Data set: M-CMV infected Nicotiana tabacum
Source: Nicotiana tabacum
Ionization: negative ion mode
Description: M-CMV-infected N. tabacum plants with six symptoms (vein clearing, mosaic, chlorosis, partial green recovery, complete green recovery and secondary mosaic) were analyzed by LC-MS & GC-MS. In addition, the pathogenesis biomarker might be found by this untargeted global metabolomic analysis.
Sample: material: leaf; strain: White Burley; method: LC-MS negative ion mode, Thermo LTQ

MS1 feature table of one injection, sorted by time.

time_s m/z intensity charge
292 342.5 1.2e3 -
292 672.6 1.2e3 1
292 206.2 1.1e3 -
292 563.3 1.0e3 -
292 363.2 7.5e2 -
293 86.4 2.1e3 -
293 784.5 1.6e3 -
293 843.7 1.3e3 -
293 321.2 8.9e2 -
293 164.1 4.7e3 -
293 482.3 4.4e3 -
293 589.1 2.9e3 -
293 619.4 2.6e3 1
293 400.6 1.9e3 -
293 357.3 1.8e3 -
293 789.4 1.4e3 -
293 372.5 1.3e3 -
293 611.5 1.1e3 -
293 580.3 7.8e2 -
293 757.2 7.2e2 -
293 990.2 7.2e2 -
293 625.1 7.1e2 -
294 425.1 3.5e3 -
294 169.1 2.4e3 -
294 85.1 2.3e3 -
294 376.3 2.1e3 -
294 427.2 9.0e2 -
294 733.0 8.1e2 -
294 546.5 7.6e2 -
294 349.3 2.4e3 -
294 413.2 1.9e3 -
294 699.3 1.8e3 -
294 567.1 1.1e3 -
294 414.3 9.3e2 -
294 729.6 8.3e2 -
295 381.2 5.4e3 1
295 667.4 4.4e3 1
295 645.3 2.5e3 1
295 380.2 2.0e3 -
295 376.7 1.1e3 -
295 417.4 9.3e2 -
295 449.4 9.0e2 -
295 340.5 8.7e2 -
295 813.3 8.1e2 -
295 717.0 7.0e2 -
295 536.3 6.8e2 -
295 394.3 6.7e2 -
295 748.9 6.7e2 -
295 350.5 1.1e3 -
295 434.5 8.3e2 -
295 432.5 7.5e2 -
295 404.8 7.2e2 -
295 658.3 7.1e2 -
295 259.2 7.0e2 -
295 782.3 6.7e2 -
295 730.5 6.7e2 -
296 201.1 5.0e3 -
296 525.5 2.6e3 1
296 264.6 2.0e3 -
296 649.5 1.2e3 -
296 520.6 1.2e3 -
296 877.0 1.2e3 -
296 608.4 9.2e2 -
296 435.3 6.2e3 -
296 307.2 3.5e3 -
296 801.3 3.4e3 -
296 791.3 2.3e3 -
296 525.3 2.0e3 1
296 361.2 1.9e3 -
296 266.6 1.4e3 -
296 374.2 1.2e3 -
296 803.4 1.1e3 -
296 415.0 1.0e3 -
296 322.4 9.1e2 -
296 480.7 8.6e2 -
296 758.5 7.0e2 -
296 694.0 6.9e2 -
296 248.1 6.9e2 -
296 579.2 6.7e2 -
297 551.1 2.2e3 -
297 96.3 1.4e3 -
297 648.6 1.0e3 -
297 356.2 9.2e2 -
297 623.5 9.0e2 -
297 481.5 8.5e2 -
297 743.7 7.0e2 -
297 301.3 1.6e3 -
297 375.0 1.5e3 -
297 545.3 1.3e3 -
297 590.8 1.1e3 -
297 692.6 8.4e2 -
297 738.2 8.1e2 -
297 586.6 7.8e2 -
297 670.8 7.4e2 -
297 512.4 7.1e2 -
297 835.4 6.7e2 -
298 287.3 5.3e3 1
298 437.2 4.1e3 -
298 357.0 2.9e3 -
298 238.3 1.3e3 -
298 492.5 8.6e2 -
298 391.1 8.2e2 -
298 396.5 7.6e2 -
298 544.4 7.2e2 -
298 351.3 1.9e3 -
298 591.4 1.8e3 1
298 86.2 1.7e3 -
298 520.2 1.0e3 -
298 565.4 8.5e2 -
298 719.3 7.9e2 -
298 873.6 7.4e2 -
299 395.0 1.2e3 -
299 707.3 1.1e3 -
299 370.5 1.1e3 -
299 728.7 9.5e2 -
299 455.3 9.4e2 -
299 669.5 7.9e2 -
299 744.7 7.0e2 -
299 714.5 1.1e3 -
299 386.7 8.5e2 -
299 618.4 7.7e2 -
299 859.4 7.1e2 -
300 962.7 2.1e3 -
300 502.7 2.0e3 -
300 236.2 2.0e3 -
300 557.4 1.7e3 -
300 563.0 1.3e3 1
300 336.5 1.3e3 -
300 686.8 1.2e3 -
300 388.8 1.0e3 -
300 773.2 1.0e3 -
300 595.5 9.2e2 -
300 736.2 9.1e2 -
300 837.1 8.1e2 -
300 601.4 6.7e2 -
300 307.3 4.5e3 -
300 160.2 2.1e3 -
300 580.7 1.3e3 -
300 237.1 1.2e3 -
300 781.3 1.2e3 -
300 465.3 1.2e3 -
300 939.6 1.0e3 -
300 655.1 9.9e2 -
300 342.4 9.8e2 -
300 627.1 9.6e2 -
300 593.5 8.0e2 -
300 723.4 7.9e2 -
300 550.5 7.9e2 -
300 304.4 7.5e2 -
300 809.1 7.5e2 -
300 498.5 7.4e2 -
300 650.7 7.4e2 -
300 576.5 6.8e2 -
300 382.3 6.7e2 -
300 329.3 5.8e3 -
300 481.1 1.6e3 -
300 549.4 1.1e3 -
300 721.0 1.1e3 -
300 648.9 1.0e3 -
300 547.4 8.6e2 -
300 579.5 8.2e2 -
301 356.7 3.7e3 -
301 334.5 3.0e3 -
301 350.6 1.5e3 -
301 372.2 1.5e3 -
301 519.4 1.4e3 -
301 500.5 1.3e3 -
301 515.2 9.9e2 -
301 860.2 7.8e2 -
301 646.2 6.9e2 -
301 364.7 3.3e3 -
301 545.3 2.2e3 1
301 383.3 1.7e3 -
301 402.2 1.4e3 -
301 751.3 8.1e2 -
301 609.4 7.8e2 -
301 489.3 7.5e2 -
302 937.3 2.7e3 -
302 527.6 1.8e3 1
302 415.4 1.3e3 -
302 369.1 1.2e3 -
302 664.4 1.0e3 -
302 821.5 1.0e3 -
302 724.4 9.3e2 -
302 639.6 7.8e2 -
302 826.7 7.0e2 -
302 398.6 5.4e3 -
302 428.9 5.0e3 -
302 432.1 5.0e3 -
302 221.2 4.6e3 -
302 385.3 4.6e3 -
302 359.3 4.4e3 1
302 442.9 4.2e3 1
302 405.2 3.1e3 -
302 874.4 2.7e3 -
302 384.4 2.7e3 -
302 400.3 2.3e3 -
302 235.2 2.2e3 -
302 412.2 2.0e3 -
302 376.4 1.7e3 -
